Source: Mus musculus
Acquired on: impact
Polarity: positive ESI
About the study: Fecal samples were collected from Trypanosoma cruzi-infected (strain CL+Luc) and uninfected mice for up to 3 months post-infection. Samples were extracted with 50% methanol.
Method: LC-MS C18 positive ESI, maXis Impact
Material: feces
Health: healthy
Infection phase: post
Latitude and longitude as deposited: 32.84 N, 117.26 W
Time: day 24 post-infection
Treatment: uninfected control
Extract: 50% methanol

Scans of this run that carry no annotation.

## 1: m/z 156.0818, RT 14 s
81.052 : 16
82.059 : 14
83.066 : 40
93.050 : 32
95.066 : 8
110.076 : 100
111.059 : 3
111.080 : 6

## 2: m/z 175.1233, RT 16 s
70.072 : 100
84.086 : 3
98.065 : 9
101.016 : 4
113.076 : 12
116.075 : 9
119.027 : 4
128.075 : 4
130.103 : 18
143.023 : 3
159.081 : 4

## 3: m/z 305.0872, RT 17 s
84.087 : 9
98.982 : 6
130.091 : 9
143.023 : 8
144.986 : 8
155.023 : 8
161.036 : 10
162.996 : 10
173.035 : 13
174.030 : 9
176.027 : 8
176.046 : 6
185.034 : 7
189.016 : 6
191.043 : 7
203.042 : 5
229.008 : 7
305.088 : 100

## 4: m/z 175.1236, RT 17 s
70.072 : 100
84.965 : 17
86.999 : 6
98.067 : 14
101.015 : 7
103.030 : 6
112.090 : 6
113.014 : 12
113.074 : 7
116.076 : 16
119.025 : 14
121.038 : 6
123.009 : 7
130.102 : 29
131.024 : 12
133.039 : 6
149.034 : 8
175.124 : 6

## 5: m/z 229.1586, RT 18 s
70.072 : 15
96.086 : 6
98.981 : 3
100.082 : 7
114.061 : 9
114.096 : 4
124.080 : 7
142.091 : 100
143.094 : 4
158.072 : 3
162.998 : 7
163.998 : 4
170.085 : 3
190.995 : 3
204.077 : 3
227.142 : 6
229.159 : 85

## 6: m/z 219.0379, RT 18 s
84.966 : 12
101.014 : 77
113.013 : 22
119.025 : 91
129.009 : 77
130.011 : 11
131.008 : 16
131.024 : 30
137.034 : 30
143.024 : 38
147.019 : 100
148.020 : 13
149.018 : 13
149.033 : 15
161.035 : 34
162.998 : 17
165.028 : 10
190.996 : 10

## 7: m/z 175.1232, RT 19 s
70.072 : 100
84.087 : 8
84.966 : 49
86.999 : 14
98.982 : 7
101.014 : 9
102.976 : 6
103.030 : 8
105.008 : 10
113.013 : 17
113.076 : 10
116.076 : 13
119.023 : 10
123.020 : 8
130.102 : 18
131.023 : 22
149.033 : 16
175.123 : 7

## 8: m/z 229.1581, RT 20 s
70.072 : 19
96.086 : 7
98.981 : 5
110.076 : 6
114.060 : 7
114.096 : 5
116.076 : 7
124.079 : 6
131.023 : 5
142.091 : 100
143.024 : 5
143.095 : 5
149.036 : 5
162.999 : 10
164.998 : 6
190.993 : 5
227.144 : 6
229.159 : 96

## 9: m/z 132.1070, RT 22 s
69.077 : 11
70.073 : 11
84.087 : 11
84.967 : 7
86.103 : 100
87.001 : 8
87.106 : 9
107.004 : 4
110.979 : 11

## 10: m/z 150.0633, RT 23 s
61.019 : 28
68.989 : 30
84.051 : 92
85.035 : 13
86.998 : 74
87.033 : 14
98.986 : 10
100.030 : 16
102.062 : 13
105.009 : 100
106.010 : 18
110.014 : 23
123.019 : 23
128.025 : 73
128.992 : 12
133.038 : 16
135.033 : 16
146.035 : 13

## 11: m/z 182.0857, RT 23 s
91.060 : 100
92.064 : 5
95.055 : 45
97.975 : 3
103.059 : 4
105.050 : 12
107.055 : 18
109.071 : 5
118.071 : 10
119.054 : 58
123.049 : 46
131.023 : 8
136.081 : 71
147.048 : 8
148.045 : 3
149.035 : 5
165.061 : 4

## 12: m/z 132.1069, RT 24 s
69.078 : 15
70.071 : 5
84.050 : 4
84.087 : 10
86.102 : 100
105.008 : 4
110.982 : 6
128.989 : 4

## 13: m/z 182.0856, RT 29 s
77.045 : 4
91.060 : 100
92.063 : 5
95.055 : 43
103.059 : 4
105.050 : 14
107.055 : 17
109.070 : 5
118.070 : 6
119.054 : 59
120.059 : 4
123.049 : 40
131.023 : 6
136.081 : 62
147.049 : 7
149.034 : 5

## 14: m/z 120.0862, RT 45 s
77.046 : 32
91.060 : 53
92.064 : 7
93.074 : 3
95.054 : 28
102.053 : 8
103.060 : 100
104.062 : 11
105.050 : 79
106.054 : 5
118.070 : 12
120.087 : 19

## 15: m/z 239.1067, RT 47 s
84.087 : 15
86.104 : 6
91.060 : 10
95.054 : 4
119.054 : 20
123.050 : 31
129.106 : 5
136.053 : 4
136.081 : 100
137.083 : 5
146.064 : 5
147.048 : 13
150.062 : 5
162.060 : 17
165.061 : 24
182.086 : 6
196.100 : 10
203.940 : 4

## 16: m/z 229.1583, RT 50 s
70.072 : 30
84.087 : 14
86.102 : 5
96.087 : 6
98.066 : 4
110.077 : 5
114.060 : 14
114.097 : 3
116.076 : 3
142.091 : 100
143.094 : 5
162.059 : 5
170.964 : 4
229.158 : 88

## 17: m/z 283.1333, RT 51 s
70.072 : 14
74.066 : 9
84.087 : 16
103.060 : 12
110.078 : 9
118.072 : 11
120.087 : 100
123.096 : 18
136.081 : 59
145.034 : 13
146.065 : 13
147.047 : 9
152.065 : 15
165.060 : 32
174.097 : 10
177.058 : 14
182.086 : 14
188.076 : 20

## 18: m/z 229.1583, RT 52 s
70.072 : 12
84.088 : 19
96.086 : 7
107.056 : 8
110.077 : 8
114.060 : 10
114.096 : 7
120.089 : 5
130.092 : 7
142.091 : 100
147.116 : 9
162.060 : 7
163.946 : 5
175.123 : 5
211.151 : 6
229.159 : 89

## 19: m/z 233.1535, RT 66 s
69.077 : 17
74.067 : 100
75.069 : 18
84.088 : 9
86.102 : 90
87.105 : 10
120.087 : 9
129.108 : 8
132.106 : 36
136.081 : 7
137.033 : 7
142.128 : 8
158.931 : 11
178.033 : 8
180.919 : 9
187.151 : 9
198.932 : 30
216.943 : 29

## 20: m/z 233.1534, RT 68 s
71.056 : 7
74.067 : 100
84.050 : 14
84.088 : 11
86.102 : 83
87.105 : 7
110.076 : 12
124.116 : 10
132.107 : 31
142.126 : 10
168.930 : 10
169.139 : 7
176.942 : 7
186.944 : 7
187.146 : 16
198.937 : 24
216.946 : 42

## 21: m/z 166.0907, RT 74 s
77.045 : 4
79.060 : 8
84.966 : 31
91.061 : 12
93.075 : 7
95.055 : 5
103.060 : 88
104.064 : 4
105.050 : 17
107.053 : 4
120.086 : 100
121.090 : 8
142.991 : 5

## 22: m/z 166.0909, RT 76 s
79.062 : 3
84.965 : 34
91.060 : 8
93.076 : 5
95.055 : 4
102.976 : 4
103.060 : 79
104.063 : 5
105.050 : 15
116.056 : 3
117.064 : 3
118.070 : 4
120.086 : 100
121.088 : 6
133.986 : 9
142.989 : 7
145.061 : 3

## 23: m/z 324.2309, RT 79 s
72.087 : 5
84.088 : 6
116.078 : 5
120.088 : 5
132.084 : 7
137.065 : 81
138.069 : 7
146.067 : 5
179.076 : 8
236.132 : 100
237.135 : 11
264.123 : 6
307.200 : 6
308.026 : 4

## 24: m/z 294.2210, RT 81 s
84.050 : 6
86.102 : 6
103.060 : 10
107.055 : 15
110.078 : 5
120.086 : 100
121.088 : 13
130.052 : 6
147.048 : 13
147.118 : 5
148.065 : 6
159.098 : 12
204.002 : 19
204.108 : 9
206.121 : 30
207.122 : 5
222.013 : 40
240.024 : 11

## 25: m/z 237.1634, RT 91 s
72.085 : 15
103.061 : 7
107.054 : 73
120.085 : 25
121.072 : 6
146.063 : 7
168.929 : 6
168.980 : 7
169.938 : 8
183.917 : 15
185.928 : 7
186.941 : 8
198.933 : 17
201.925 : 8
203.944 : 8
216.946 : 26
220.138 : 22
234.955 : 100

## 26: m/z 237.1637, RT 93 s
72.087 : 11
84.086 : 6
107.055 : 100
108.059 : 5
120.086 : 33
134.948 : 5
137.065 : 5
149.068 : 11
168.932 : 8
169.936 : 12
183.918 : 10
185.933 : 5
198.935 : 17
201.926 : 5
203.943 : 6
216.946 : 33
220.139 : 14
234.954 : 64

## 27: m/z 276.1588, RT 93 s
86.102 : 9
91.060 : 4
110.076 : 4
120.085 : 5
132.107 : 13
136.081 : 8
143.125 : 4
198.936 : 8
199.932 : 3
213.925 : 5
216.944 : 20
234.955 : 100
235.955 : 6
236.952 : 7
248.946 : 4
252.965 : 19

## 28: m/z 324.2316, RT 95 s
72.088 : 6
84.087 : 6
137.065 : 72
138.068 : 4
179.075 : 7
236.132 : 100
237.135 : 13
307.204 : 15
324.231 : 7

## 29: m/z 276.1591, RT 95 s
84.088 : 6
86.103 : 8
91.059 : 4
117.073 : 4
130.088 : 4
132.106 : 6
136.082 : 6
143.124 : 5
169.934 : 4
189.128 : 4
198.933 : 11
200.945 : 4
212.928 : 5
216.945 : 17
234.955 : 100
235.954 : 8
236.950 : 9
252.964 : 20

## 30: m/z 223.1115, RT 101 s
103.061 : 13
107.055 : 4
120.086 : 100
121.089 : 10
134.067 : 4
166.090 : 8
174.988 : 6
179.003 : 4
186.094 : 3

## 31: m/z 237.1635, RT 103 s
72.088 : 9
84.086 : 3
107.054 : 100
108.057 : 6
121.070 : 7
149.065 : 11
159.001 : 3
168.929 : 3
198.933 : 8
201.926 : 3
203.938 : 3
216.941 : 9
220.137 : 18
221.139 : 4
234.955 : 35

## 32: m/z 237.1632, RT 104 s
72.088 : 7
107.055 : 100
108.057 : 4
121.070 : 9
144.086 : 3
149.064 : 7
168.928 : 4
185.932 : 3
198.936 : 8
203.941 : 5
213.930 : 4
216.946 : 7
220.137 : 22
234.956 : 36

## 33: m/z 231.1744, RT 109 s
69.077 : 6
70.072 : 37
71.075 : 5
84.087 : 9
86.103 : 100
132.086 : 5
145.024 : 7
163.032 : 10
168.927 : 6
198.934 : 5
204.951 : 6
216.945 : 5

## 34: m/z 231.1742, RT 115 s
69.077 : 8
70.070 : 7
72.087 : 50
84.088 : 8
84.966 : 8
86.103 : 100
132.108 : 5
158.936 : 6
174.991 : 6
212.923 : 5

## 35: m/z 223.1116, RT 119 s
103.057 : 8
107.067 : 13
108.072 : 33
120.086 : 100
121.089 : 8
130.070 : 5
158.081 : 4
159.084 : 4
166.091 : 5
174.990 : 10
176.986 : 7
185.086 : 32
186.094 : 41
194.993 : 4
221.060 : 7

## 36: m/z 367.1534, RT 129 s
118.072 : 13
120.086 : 10
130.071 : 33
132.085 : 20
144.086 : 45
146.065 : 75
147.072 : 10
156.085 : 33
162.060 : 10
170.064 : 10
188.075 : 100
189.078 : 17
229.101 : 37
230.086 : 12
258.116 : 20
276.125 : 11
303.136 : 11
332.114 : 24

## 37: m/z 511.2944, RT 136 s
98.104 : 6
100.082 : 6
129.142 : 6
155.123 : 16
169.139 : 6
214.195 : 10
229.206 : 12
251.073 : 25
265.089 : 33
266.092 : 10
322.144 : 6
348.132 : 7
464.257 : 6
476.259 : 9
493.282 : 100
494.284 : 36
495.286 : 6
511.291 : 31

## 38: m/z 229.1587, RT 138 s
69.076 : 7
70.072 : 25
84.093 : 3
86.102 : 74
87.107 : 4
95.066 : 3
110.074 : 7
116.076 : 100
118.950 : 4
130.072 : 3
132.106 : 4
174.986 : 4
175.123 : 4

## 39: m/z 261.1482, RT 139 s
84.050 : 100
84.086 : 12
86.102 : 81
120.086 : 15
130.054 : 9
132.107 : 31
142.055 : 12
144.085 : 10
146.061 : 9
147.117 : 10
169.091 : 12
198.118 : 30
221.014 : 9
234.955 : 15
236.951 : 9
239.026 : 13
244.122 : 9
257.033 : 10

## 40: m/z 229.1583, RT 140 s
69.077 : 9
70.072 : 46
71.076 : 5
72.088 : 4
84.086 : 3
86.102 : 84
87.107 : 5
110.076 : 7
116.076 : 100
117.078 : 6
129.109 : 3
130.072 : 3
130.090 : 4
152.958 : 3
156.980 : 4
185.978 : 3

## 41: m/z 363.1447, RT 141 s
74.066 : 4
84.087 : 5
86.041 : 12
86.102 : 4
110.075 : 6
132.083 : 4
132.107 : 4
140.077 : 4
150.060 : 4
156.081 : 4
167.113 : 4
188.075 : 4
205.102 : 4
232.114 : 6
260.106 : 29
278.117 : 47
304.097 : 100
305.099 : 13

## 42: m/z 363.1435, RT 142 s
86.040 : 8
86.102 : 9
110.077 : 11
113.075 : 4
130.091 : 5
132.106 : 5
140.078 : 4
144.086 : 7
156.082 : 5
176.073 : 6
188.075 : 4
232.113 : 7
260.107 : 26
261.114 : 6
278.116 : 41
279.119 : 5
304.095 : 100
305.101 : 14

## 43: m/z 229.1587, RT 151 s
70.072 : 36
72.087 : 29
86.102 : 51
116.076 : 100
132.108 : 3

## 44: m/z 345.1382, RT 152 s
70.071 : 18
84.050 : 13
86.104 : 16
119.056 : 20
129.107 : 12
130.071 : 15
132.051 : 22
136.081 : 100
155.086 : 19
229.156 : 16
231.077 : 12
239.144 : 21
259.123 : 23
284.119 : 34
284.142 : 23
302.126 : 32
309.149 : 19
327.124 : 41

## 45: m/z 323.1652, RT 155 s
70.071 : 6
84.088 : 11
110.078 : 4
116.076 : 4
120.085 : 7
130.103 : 9
136.081 : 5
137.063 : 8
144.086 : 100
145.088 : 9
146.066 : 5
156.082 : 6
158.094 : 5
162.060 : 5
174.078 : 5
175.122 : 7
185.112 : 7
305.159 : 11

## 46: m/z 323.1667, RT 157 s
70.071 : 5
84.088 : 7
86.100 : 4
110.077 : 8
116.075 : 6
120.085 : 5
130.094 : 6
132.085 : 5
137.064 : 19
144.085 : 100
145.088 : 8
156.081 : 11
158.098 : 5
162.060 : 6
213.126 : 6
245.134 : 5
287.155 : 6
305.161 : 10

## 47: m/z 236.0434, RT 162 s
116.054 : 6
133.058 : 13
134.064 : 14
144.050 : 19
146.065 : 5
161.051 : 19
162.059 : 100
163.063 : 9
174.027 : 5
176.076 : 6
178.054 : 13
192.036 : 11
202.022 : 8
208.033 : 7
210.050 : 15
218.012 : 6
220.033 : 11
228.059 : 8

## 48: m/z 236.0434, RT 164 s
116.054 : 8
133.057 : 8
134.065 : 11
144.049 : 22
148.044 : 6
161.052 : 11
162.060 : 100
163.061 : 6
174.027 : 5
178.056 : 5
192.037 : 8
202.020 : 9
208.010 : 5
210.048 : 13
217.993 : 7
218.013 : 4
220.031 : 10
228.058 : 10

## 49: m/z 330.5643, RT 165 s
144.050 : 6
162.060 : 100
163.063 : 10
190.054 : 5
192.038 : 5
202.022 : 7
210.048 : 7
220.033 : 10
228.059 : 5
236.028 : 4
238.043 : 14
246.011 : 8
254.037 : 6
256.053 : 12
264.022 : 18
282.032 : 37
283.035 : 4
300.043 : 4

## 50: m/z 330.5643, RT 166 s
144.049 : 4
162.060 : 100
163.063 : 10
190.054 : 5
192.038 : 5
202.022 : 9
210.048 : 7
220.032 : 9
228.059 : 4
236.028 : 4
238.042 : 13
246.012 : 7
254.037 : 6
256.053 : 10
264.022 : 18
282.032 : 35
283.035 : 3
300.043 : 5

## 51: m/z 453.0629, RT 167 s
86.103 : 16
110.077 : 7
162.059 : 19
190.055 : 6
202.023 : 6
208.066 : 5
220.032 : 7
230.048 : 6
238.044 : 11
245.190 : 23
246.014 : 20
256.053 : 17
264.022 : 41
265.025 : 5
282.033 : 100
283.034 : 11
300.043 : 15
453.066 : 10

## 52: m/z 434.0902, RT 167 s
162.060 : 60
163.063 : 7
190.054 : 10
208.064 : 12
230.047 : 100
231.049 : 5
238.042 : 3
246.011 : 6
256.053 : 3
264.022 : 16
282.032 : 31
283.036 : 4
300.043 : 4

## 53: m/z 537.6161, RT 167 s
162.060 : 100
163.063 : 11
190.054 : 31
191.057 : 4
208.065 : 48
209.068 : 6
236.043 : 4
246.011 : 9
264.022 : 22
282.032 : 45
283.036 : 6
300.042 : 7
453.063 : 67
454.066 : 16
455.069 : 3
471.074 : 19
472.076 : 5

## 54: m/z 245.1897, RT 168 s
69.076 : 4
86.102 : 40
116.055 : 11
120.087 : 5
134.065 : 10
144.048 : 15
162.060 : 100
163.064 : 6
174.027 : 7
184.013 : 5
192.038 : 12
202.021 : 10
210.048 : 17
218.015 : 7
220.032 : 17
228.058 : 10
236.027 : 7
238.042 : 18

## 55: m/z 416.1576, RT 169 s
110.066 : 5
116.076 : 3
127.044 : 5
162.059 : 100
163.063 : 10
190.055 : 20
208.064 : 31
209.068 : 5
229.159 : 4

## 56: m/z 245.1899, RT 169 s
69.077 : 7
84.086 : 5
86.103 : 100
116.054 : 5
134.065 : 6
144.050 : 12
155.124 : 7
162.060 : 67
163.064 : 5
174.027 : 5
192.038 : 9
202.021 : 8
210.047 : 13
218.016 : 5
220.032 : 13
228.059 : 8
236.027 : 6
238.041 : 17

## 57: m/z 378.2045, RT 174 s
70.072 : 37
72.088 : 28
86.102 : 22
110.076 : 27
120.086 : 29
136.080 : 31
159.096 : 30
162.061 : 31
171.153 : 30
188.077 : 41
216.092 : 96
234.127 : 39
240.088 : 20
246.105 : 28
279.137 : 100
282.032 : 37
286.096 : 30
376.101 : 45

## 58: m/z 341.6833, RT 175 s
70.073 : 8
84.087 : 8
86.103 : 26
110.077 : 87
116.075 : 8
137.066 : 7
141.107 : 8
155.121 : 7
156.081 : 9
162.060 : 100
163.063 : 7
167.075 : 68
190.055 : 7
209.086 : 15
280.156 : 13
282.031 : 8
324.135 : 11
339.205 : 9

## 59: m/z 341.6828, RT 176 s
70.073 : 11
84.087 : 15
86.102 : 35
110.076 : 81
116.076 : 13
120.086 : 10
127.091 : 10
130.069 : 11
136.080 : 11
141.108 : 21
162.059 : 100
163.063 : 10
167.075 : 59
169.100 : 10
177.059 : 14
186.126 : 14
280.156 : 13
282.034 : 13

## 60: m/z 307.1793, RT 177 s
70.072 : 100
84.088 : 9
86.103 : 10
110.076 : 35
112.092 : 73
130.068 : 9
136.081 : 14
137.064 : 42
146.032 : 9
146.064 : 17
156.082 : 10
158.065 : 10
162.061 : 16
175.122 : 10
203.037 : 25
221.048 : 11
305.158 : 10
307.178 : 21
